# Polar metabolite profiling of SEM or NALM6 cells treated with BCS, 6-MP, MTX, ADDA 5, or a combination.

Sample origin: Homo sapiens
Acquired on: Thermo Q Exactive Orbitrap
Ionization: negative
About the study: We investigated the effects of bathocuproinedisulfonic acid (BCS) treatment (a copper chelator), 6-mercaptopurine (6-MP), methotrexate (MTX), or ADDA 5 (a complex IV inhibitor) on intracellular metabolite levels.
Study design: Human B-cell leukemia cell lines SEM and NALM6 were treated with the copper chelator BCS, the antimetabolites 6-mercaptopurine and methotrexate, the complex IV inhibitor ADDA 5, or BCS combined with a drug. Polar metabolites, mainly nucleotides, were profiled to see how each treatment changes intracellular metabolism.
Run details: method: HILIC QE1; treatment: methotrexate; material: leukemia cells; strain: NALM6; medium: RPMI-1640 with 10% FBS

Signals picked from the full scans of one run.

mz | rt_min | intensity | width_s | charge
143.035 | 7.77 | 6.4e5 | 16 | -
302.052 | 7.77 | 6.2e5 | 15 | 1
308.982 | 7.77 | 6.1e5 | 16 | -
139.051 | 7.77 | 6.0e5 | 15 | -
321.081 | 7.77 | 5.8e5 | 11 | -
138.002 | 7.77 | 5.7e5 | 13 | -
269.015 | 7.77 | 5.7e5 | 6 | -
276.988 | 7.77 | 5.6e5 | 6 | -
195.051 | 7.77 | 5.5e5 | 10 | -
181.992 | 7.77 | 4.8e5 | 16 | -
431.077 | 7.77 | 4.7e5 | 12 | 1
160.842 | 7.77 | 4.7e5 | 6 | -
349.998 | 7.77 | 4.6e5 | 6 | -
154.981 | 7.77 | 4.4e5 | 18 | -
185.987 | 7.77 | 4.3e5 | 19 | -
379.034 | 7.79 | 6.0e5 | 14 | -
402.014 | 7.79 | 4.7e5 | 9 | -
226.997 | 7.80 | 7.0e6 | 3 | 1
343.042 | 7.80 | 5.0e6 | 15 | 1
255.993 | 7.80 | 2.4e6 | 3 | 1
117.019 | 7.80 | 1.9e6 | 29 | -
320.063 | 7.80 | 1.9e6 | 15 | 1
88.041 | 7.80 | 1.9e6 | 19 | -
337.042 | 7.80 | 1.8e6 | 3 | -
169.062 | 7.80 | 1.2e6 | 15 | -
249.062 | 7.80 | 1.2e6 | 13 | -
210.983 | 7.80 | 1.1e6 | 35 | -
271.058 | 7.80 | 1.0e6 | 5 | -
226.013 | 7.80 | 9.1e5 | 3 | -
212.003 | 7.80 | 9.0e5 | 11 | -
215.033 | 7.80 | 8.1e5 | 18 | -
280.029 | 7.80 | 7.3e5 | 11 | 1
168.054 | 7.80 | 7.2e5 | 15 | -
351.038 | 7.80 | 6.9e5 | 5 | -
266.089 | 7.80 | 6.8e5 | 15 | -
307.031 | 7.80 | 6.7e5 | 3 | -
165.031 | 7.80 | 6.5e5 | 11 | -
318.096 | 7.80 | 5.7e5 | 11 | -
193.036 | 7.80 | 5.2e5 | 16 | -
235.046 | 7.80 | 5.0e5 | 18 | -
334.078 | 7.80 | 4.7e5 | 16 | 1
168.013 | 7.85 | 7.3e6 | 15 | -
151.004 | 7.85 | 6.2e6 | 15 | 1
383.986 | 7.85 | 2.5e6 | 11 | -
563.949 | 7.85 | 2.4e6 | 10 | 1
435.079 | 7.85 | 1.5e6 | 14 | -
307.048 | 7.85 | 1.2e6 | 10 | 1
335.063 | 7.85 | 1.1e6 | 14 | -
123.009 | 7.85 | 1.0e6 | 18 | -
307.990 | 7.85 | 7.2e5 | 16 | -
426.938 | 7.85 | 6.1e5 | 15 | -
419.065 | 7.85 | 5.0e5 | 9 | -
346.057 | 7.87 | 9.9e5 | 11 | -
166.999 | 7.88 | 9.1e5 | 13 | -
261.967 | 7.88 | 5.0e5 | 6 | -
94.981 | 7.94 | 7.3e6 | 8 | -
257.982 | 7.94 | 5.9e6 | 12 | 1
101.025 | 7.94 | 4.6e6 | 11 | 1
245.031 | 7.94 | 2.7e6 | 9 | 1
396.961 | 7.94 | 2.4e6 | 18 | -
662.103 | 7.94 | 2.0e6 | 4 | 1
149.036 | 7.94 | 1.8e6 | 13 | -
190.036 | 7.94 | 1.8e6 | 21 | -
137.036 | 7.94 | 1.6e6 | 23 | -
540.055 | 7.94 | 1.6e6 | 4 | -
245.972 | 7.94 | 1.2e6 | 6 | -
80.965 | 7.94 | 1.2e6 | 8 | -
337.042 | 7.94 | 1.2e6 | 6 | -
151.051 | 7.94 | 1.1e6 | 15 | -
130.015 | 7.94 | 1.1e6 | 19 | -
281.471 | 7.94 | 1.0e6 | 6 | 2
349.059 | 7.94 | 1.0e6 | 5 | 1
391.034 | 7.94 | 9.9e5 | 9 | -
109.041 | 7.94 | 9.3e5 | 18 | -
136.041 | 7.94 | 8.7e5 | 21 | -
112.988 | 7.94 | 8.6e5 | 8 | -
261.062 | 7.94 | 8.4e5 | 16 | -
110.025 | 7.94 | 7.9e5 | 29 | -
83.025 | 7.94 | 7.2e5 | 29 | -
350.976 | 7.94 | 6.7e5 | 7 | 1
100.041 | 7.94 | 6.6e5 | 11 | -
167.005 | 7.94 | 6.2e5 | 18 | -
144.030 | 7.94 | 5.6e5 | 16 | -
320.965 | 7.94 | 5.4e5 | 10 | -
703.997 | 7.94 | 5.4e5 | 13 | 1
110.991 | 7.94 | 5.3e5 | 19 | -
505.003 | 7.94 | 5.3e5 | 8 | 1
148.033 | 7.94 | 5.0e5 | 18 | -
292.068 | 7.94 | 4.9e5 | 8 | -
263.041 | 7.94 | 4.8e5 | 9 | -
363.038 | 7.94 | 4.8e5 | 9 | 1
384.990 | 7.94 | 4.7e5 | 8 | -
351.495 | 7.94 | 4.6e5 | 9 | 2
162.041 | 7.94 | 4.5e5 | 18 | -
98.025 | 7.94 | 4.4e5 | 21 | -
130.999 | 7.94 | 4.4e5 | 8 | -
306.986 | 8.02 | 6.6e6 | 3 | -
563.949 | 8.02 | 4.4e6 | 3 | 1
343.042 | 8.02 | 3.5e6 | 3 | 1
127.051 | 8.02 | 3.2e6 | 11 | -
838.135 | 8.02 | 3.0e6 | 8 | -
374.042 | 8.02 | 2.7e6 | 3 | -
245.031 | 8.02 | 2.7e6 | 3 | -
383.986 | 8.02 | 1.9e6 | 3 | -
540.055 | 8.02 | 1.8e6 | 4 | 1
371.020 | 8.02 | 1.7e6 | 3 | -
265.057 | 8.02 | 1.7e6 | 3 | 1
146.065 | 8.02 | 1.6e6 | 13 | -
435.079 | 8.02 | 1.6e6 | 4 | -
320.063 | 8.02 | 1.3e6 | 3 | -
259.985 | 8.02 | 1.1e6 | 4 | -
199.036 | 8.02 | 1.0e6 | 13 | -
335.017 | 8.02 | 9.4e5 | 4 | -
363.039 | 8.02 | 9.1e5 | 4 | -
389.034 | 8.02 | 8.9e5 | 4 | 1
255.233 | 8.02 | 8.3e5 | 4 | -
346.056 | 8.02 | 8.2e5 | 4 | -
261.062 | 8.02 | 7.5e5 | 4 | 1
335.062 | 8.02 | 6.8e5 | 4 | 1
308.982 | 8.02 | 6.5e5 | 3 | -
293.176 | 8.02 | 5.9e5 | 4 | -
409.100 | 8.02 | 5.2e5 | 4 | -
461.013 | 8.02 | 5.2e5 | 5 | -
278.999 | 8.02 | 5.1e5 | 5 | -
339.057 | 8.02 | 4.9e5 | 4 | 1
449.075 | 8.02 | 4.8e5 | 5 | -
396.971 | 8.02 | 4.7e5 | 6 | -
505.003 | 8.02 | 4.5e5 | 4 | -
88.988 | 8.04 | 1.8e6 | 11 | -
214.036 | 8.04 | 1.4e6 | 10 | -
128.035 | 8.10 | 6.8e6 | 18 | -
175.087 | 8.10 | 4.9e6 | 6 | -
175.012 | 8.10 | 3.8e6 | 6 | -
174.961 | 8.10 | 3.7e6 | 6 | -
358.047 | 8.10 | 3.6e6 | 3 | -
178.032 | 8.10 | 3.3e6 | 6 | -
119.035 | 8.10 | 3.3e6 | 10 | -
396.960 | 8.10 | 3.2e6 | 3 | -
209.031 | 8.10 | 2.1e6 | 10 | -
245.031 | 8.10 | 2.0e6 | 5 | -
189.004 | 8.10 | 1.8e6 | 10 | -
138.986 | 8.10 | 1.7e6 | 6 | -
322.022 | 8.10 | 1.7e6 | 5 | -
229.977 | 8.10 | 1.3e6 | 4 | -
126.020 | 8.10 | 1.1e6 | 31 | -
249.062 | 8.10 | 9.5e5 | 4 | -
231.062 | 8.10 | 8.5e5 | 4 | -
363.038 | 8.10 | 8.3e5 | 4 | -
276.988 | 8.10 | 7.8e5 | 4 | -
271.005 | 8.10 | 7.6e5 | 5 | -
393.080 | 8.10 | 7.3e5 | 4 | -
379.053 | 8.10 | 7.3e5 | 4 | -
410.961 | 8.10 | 5.8e5 | 4 | -
212.999 | 8.10 | 5.6e5 | 6 | -
349.059 | 8.10 | 5.2e5 | 4 | -
260.993 | 8.10 | 4.7e5 | 10 | -
277.961 | 8.10 | 4.6e5 | 8 | -
387.039 | 8.10 | 4.4e5 | 5 | -
211.002 | 8.12 | 2.2e6 | 10 | -
72.993 | 8.12 | 5.5e5 | 10 | -
245.972 | 8.15 | 4.7e6 | 6 | 1
261.967 | 8.15 | 6.9e5 | 8 | -
233.031 | 8.15 | 6.4e5 | 5 | -
91.728 | 8.20 | 9.4e5 | 11 | -
263.002 | 8.20 | 7.0e5 | 5 | -
357.028 | 8.23 | 6.5e5 | 6 | -
333.047 | 8.23 | 4.3e5 | 12 | -
175.012 | 8.26 | 4.5e6 | 6 | 3
375.003 | 8.26 | 4.1e6 | 5 | 1
234.992 | 8.26 | 3.5e6 | 6 | -
393.014 | 8.26 | 2.8e6 | 5 | 1
563.950 | 8.26 | 2.5e6 | 3 | -
389.014 | 8.26 | 2.4e6 | 5 | -
331.072 | 8.26 | 2.3e6 | 5 | -
247.046 | 8.26 | 2.2e6 | 5 | -
393.049 | 8.26 | 2.2e6 | 4 | -
406.009 | 8.26 | 2.1e6 | 5 | 1
157.014 | 8.26 | 1.9e6 | 6 | -
409.099 | 8.26 | 1.7e6 | 5 | -
456.025 | 8.26 | 1.4e6 | 6 | -
570.998 | 8.26 | 1.3e6 | 5 | -
266.089 | 8.26 | 1.3e6 | 6 | -
322.022 | 8.26 | 1.2e6 | 4 | -
426.938 | 8.26 | 1.1e6 | 5 | -
249.062 | 8.26 | 1.1e6 | 6 | -
435.078 | 8.26 | 1.0e6 | 6 | -
255.233 | 8.26 | 9.8e5 | 4 | -
304.463 | 8.26 | 9.4e5 | 6 | -
381.982 | 8.26 | 8.7e5 | 3 | -
391.033 | 8.26 | 7.6e5 | 5 | -
571.054 | 8.26 | 7.5e5 | 3 | -
533.062 | 8.26 | 6.4e5 | 5 | -
287.041 | 8.26 | 6.0e5 | 5 | -
437.020 | 8.26 | 6.0e5 | 3 | -
383.987 | 8.26 | 6.0e5 | 6 | -
403.969 | 8.26 | 5.9e5 | 5 | -
445.075 | 8.26 | 5.9e5 | 3 | -
389.034 | 8.26 | 5.7e5 | 8 | -
452.981 | 8.26 | 5.1e5 | 6 | -
431.077 | 8.26 | 5.0e5 | 3 | -
